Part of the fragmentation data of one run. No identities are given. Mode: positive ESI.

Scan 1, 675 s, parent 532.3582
**>50%** 532.358
**<4%** 133.086 144.075 166.089 177.112 221.138 227.127 333.187 377.213 419.221 421.240 481.264 525.287 529.403

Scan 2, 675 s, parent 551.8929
**>50%** 133.085 144.075 166.088 177.109 298.347 495.441
**15-50%** 188.106 199.095 221.138 255.230 333.185 377.216 419.224 471.317

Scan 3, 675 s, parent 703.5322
**>50%** 703.532
**<4%** 700.509

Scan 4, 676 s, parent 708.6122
**>50%** 311.295
**15-50%** 309.277 312.297 323.257 325.271 705.537 708.610
**4-15%** 307.263 313.298 324.259 706.539
**<4%** 199.131 245.225 283.262 310.281 321.242 704.534 706.484

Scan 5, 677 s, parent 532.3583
**>50%** 532.358
**4-15%** 133.086
**<4%** 144.076 166.088 177.114 188.101 324.325 331.170 333.186 375.203 377.216 421.243 463.258 525.287 529.398

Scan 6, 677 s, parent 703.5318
**>50%** 703.533

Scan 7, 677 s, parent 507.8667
**>50%** 133.085 144.076 166.090 177.111 467.348 481.259
**15-50%** 199.093 221.137 333.188 377.214 421.237 435.218 437.236 485.343

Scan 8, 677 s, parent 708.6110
**>50%** 311.294 323.257
**15-50%** 309.278 312.295 324.262 705.541 708.611
**4-15%** 271.189 307.264 325.272 326.271 531.379 704.530 706.538
**<4%** 183.133 310.281 706.490

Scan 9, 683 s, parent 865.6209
**>50%** 865.621
**<4%** 133.084

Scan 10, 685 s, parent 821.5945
**>50%** 821.596

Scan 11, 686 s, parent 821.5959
**>50%** 821.596

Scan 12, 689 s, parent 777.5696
**>50%** 777.569
**<4%** 133.085 177.111 184.076

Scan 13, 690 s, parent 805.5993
**>50%** 805.600
**4-15%** 734.547
**<4%** 733.550

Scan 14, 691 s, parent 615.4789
**>50%** 615.479
**15-50%** 255.231 283.261
**4-15%** 256.235 284.266
**<4%** 227.197 257.237 285.271 311.296 312.297 612.552 613.559

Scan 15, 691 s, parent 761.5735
**>50%** 761.573
**4-15%** 184.074 690.523
**<4%** 691.520

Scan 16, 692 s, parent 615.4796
**>50%** 615.480
**4-15%** 255.231 256.235 283.262
**<4%** 227.199 257.237 284.266 285.271 612.556 613.452 613.558

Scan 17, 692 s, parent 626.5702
**>50%** 269.246 283.262
**15-50%** 255.230 270.250 284.265 297.277 626.571
**4-15%** 256.234 298.279 311.292
**<4%** 133.088 177.109 241.216 285.268

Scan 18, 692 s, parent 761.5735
**>50%** 761.573
**<4%** 184.073 690.525

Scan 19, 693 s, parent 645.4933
**>50%** 645.494
**<4%** 643.473

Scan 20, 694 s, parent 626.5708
**>50%** 269.247 283.263
**15-50%** 255.231 270.250 284.266 297.278 626.571
**4-15%** 256.233 298.282 311.295
**<4%** 133.086 227.202 271.257 285.266

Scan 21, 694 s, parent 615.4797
**>50%** 615.478
**4-15%** 255.231 283.262 284.266 613.557
**<4%** 227.200 256.236 311.292 612.553 613.444

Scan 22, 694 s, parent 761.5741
**>50%** 761.573
**4-15%** 184.074

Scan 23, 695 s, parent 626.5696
**>50%** 269.247 283.263
**15-50%** 255.231 270.249 284.265 297.278 626.569
**4-15%** 256.234 285.267 311.293
**<4%** 133.085 227.198 271.256 298.283 624.535

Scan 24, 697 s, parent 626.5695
**>50%** 269.246 283.263
**15-50%** 255.231 270.249 284.265 297.277 626.570
**4-15%** 256.235 298.280
**<4%** 133.083 227.201 241.219 271.251 285.270 311.292 623.578

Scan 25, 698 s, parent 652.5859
**>50%** 269.247 283.262 295.262 309.277 652.585
**15-50%** 255.233 270.250 281.246 297.277 310.282
**4-15%** 256.235 267.230 284.264 296.265 298.279 311.289 323.294 573.426

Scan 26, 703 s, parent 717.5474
**>50%** 717.548
**4-15%** 227.125
**<4%** 125.094 171.099 397.221 415.232 437.212 511.395

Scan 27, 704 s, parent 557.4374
**>50%** 555.423 557.438

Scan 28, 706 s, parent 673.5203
**>50%** 673.522
**<4%** 284.262 285.269 310.276

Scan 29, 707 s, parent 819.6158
**>50%** 819.616
**4-15%** 817.606

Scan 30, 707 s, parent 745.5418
**>50%** 745.540
**4-15%** 171.137 742.512

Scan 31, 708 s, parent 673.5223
**>50%** 673.523
**<4%** 671.505

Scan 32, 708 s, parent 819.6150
**>50%** 819.616
**4-15%** 817.617

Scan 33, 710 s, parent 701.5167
**>50%** 701.516
**4-15%** 172.139
**<4%** 171.138 699.499

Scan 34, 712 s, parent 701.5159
**>50%** 701.515
**4-15%** 699.513

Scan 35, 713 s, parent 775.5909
**>50%** 775.589
**15-50%** 773.590

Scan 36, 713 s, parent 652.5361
**>50%** 171.137
**15-50%** 172.141 185.151 283.261
**4-15%** 269.247 284.267 295.261 297.277 309.278 652.531

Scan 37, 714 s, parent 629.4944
**>50%** 629.494
**4-15%** 269.246 627.479

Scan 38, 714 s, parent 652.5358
**>50%** 171.138
**15-50%** 295.263
**4-15%** 172.140 185.152 269.248 283.261 297.275 309.279 311.294 652.540

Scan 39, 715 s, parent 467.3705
**>50%** 467.369
**<4%** 466.536

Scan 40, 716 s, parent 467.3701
**>50%** 467.370

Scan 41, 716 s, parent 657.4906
**>50%** 657.490
**4-15%** 339.288 655.495
**<4%** 297.274 311.295 603.532 654.495

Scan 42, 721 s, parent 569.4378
**>50%** 569.438
**4-15%** 264.264 383.328 567.419
**<4%** 236.238 265.271 384.330

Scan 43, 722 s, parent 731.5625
**>50%** 731.562
**4-15%** 728.535 729.557

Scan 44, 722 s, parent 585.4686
**>50%** 585.468
**4-15%** 283.260 583.454

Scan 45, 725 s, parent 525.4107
**>50%** 525.411
**4-15%** 523.370
**<4%** 523.592

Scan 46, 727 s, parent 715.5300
**>50%** 715.530
**4-15%** 185.152 712.527 713.540

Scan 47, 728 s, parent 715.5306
**>50%** 715.530
**4-15%** 713.548

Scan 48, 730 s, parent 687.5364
**>50%** 687.537
**4-15%** 309.277 685.463 685.537

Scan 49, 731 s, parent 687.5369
**>50%** 687.536
**4-15%** 309.276 685.528
**<4%** 283.260

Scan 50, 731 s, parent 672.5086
**>50%** 672.507
**15-50%** 669.462 669.965
**4-15%** 670.474 670.966

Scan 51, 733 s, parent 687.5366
**>50%** 687.537
**4-15%** 309.278 685.527
**<4%** 684.501

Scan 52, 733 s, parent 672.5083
**>50%** 672.507
**4-15%** 669.467 669.967

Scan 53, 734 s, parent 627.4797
**>50%** 627.480
**<4%** 269.244 283.262 297.276 311.292 624.497 625.492 625.596

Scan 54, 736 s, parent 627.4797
**>50%** 627.481
**<4%** 185.153 255.231 269.249 283.262 284.265 297.278 624.587 625.599

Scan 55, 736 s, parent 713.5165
**>50%** 713.515
**<4%** 711.538

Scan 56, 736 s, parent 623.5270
**>50%** 185.153
**15-50%** 171.137 269.245 283.264 297.278 311.294
**4-15%** 172.142 186.157 284.270 295.264 298.281 621.431

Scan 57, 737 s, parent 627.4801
**>50%** 627.480
**4-15%** 269.247 283.262 297.278 311.294 624.596 625.595
**<4%** 284.264 298.282 312.298 625.467

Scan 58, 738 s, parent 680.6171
**>50%** 283.263 309.277
**15-50%** 297.279 310.283 680.614
**4-15%** 199.166 284.266 295.260 298.281 311.294 677.469 678.485

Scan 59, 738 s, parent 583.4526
**>50%** 583.454
**4-15%** 581.440

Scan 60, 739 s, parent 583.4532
**>50%** 583.454
**<4%** 283.263 581.448

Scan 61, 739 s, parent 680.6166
**>50%** 283.263 309.278 680.619
**15-50%** 284.264 297.277 310.282
**4-15%** 281.248 295.261 298.283 311.294 678.477
**<4%** 296.260

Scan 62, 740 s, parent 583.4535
**>50%** 583.454
**<4%** 185.150

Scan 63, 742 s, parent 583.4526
**>50%** 583.453
**<4%** 581.435

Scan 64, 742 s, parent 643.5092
**>50%** 643.509
**15-50%** 641.492
**4-15%** 283.260 284.265 640.591 641.578

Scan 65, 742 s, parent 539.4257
**>50%** 539.426
**4-15%** 537.412

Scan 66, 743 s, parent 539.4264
**>50%** 539.427
**<4%** 537.407

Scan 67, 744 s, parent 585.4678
**>50%** 585.468
**15-50%** 583.455
**<4%** 283.261 311.291

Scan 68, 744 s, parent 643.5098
**>50%** 643.510
**15-50%** 641.494
**4-15%** 283.263 311.295
**<4%** 284.262 640.486

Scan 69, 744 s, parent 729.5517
**>50%** 729.548
**4-15%** 726.565

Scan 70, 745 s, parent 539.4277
**>50%** 539.427

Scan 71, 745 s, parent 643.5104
**>50%** 641.493 643.512
**15-50%** 283.261
**4-15%** 284.268 640.488 640.581
**<4%** 312.295

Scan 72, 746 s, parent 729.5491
**>50%** 729.547
**<4%** 199.172 200.174 727.526

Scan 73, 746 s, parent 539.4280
**>50%** 539.427
**<4%** 471.339

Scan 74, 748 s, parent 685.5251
**>50%** 685.525
**<4%** 199.170 283.261 683.457 683.513

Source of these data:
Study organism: Homo sapiens
Instrument: maXis
Sample: health: no asthma; material: child mattress dust
Data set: Mattress Dust
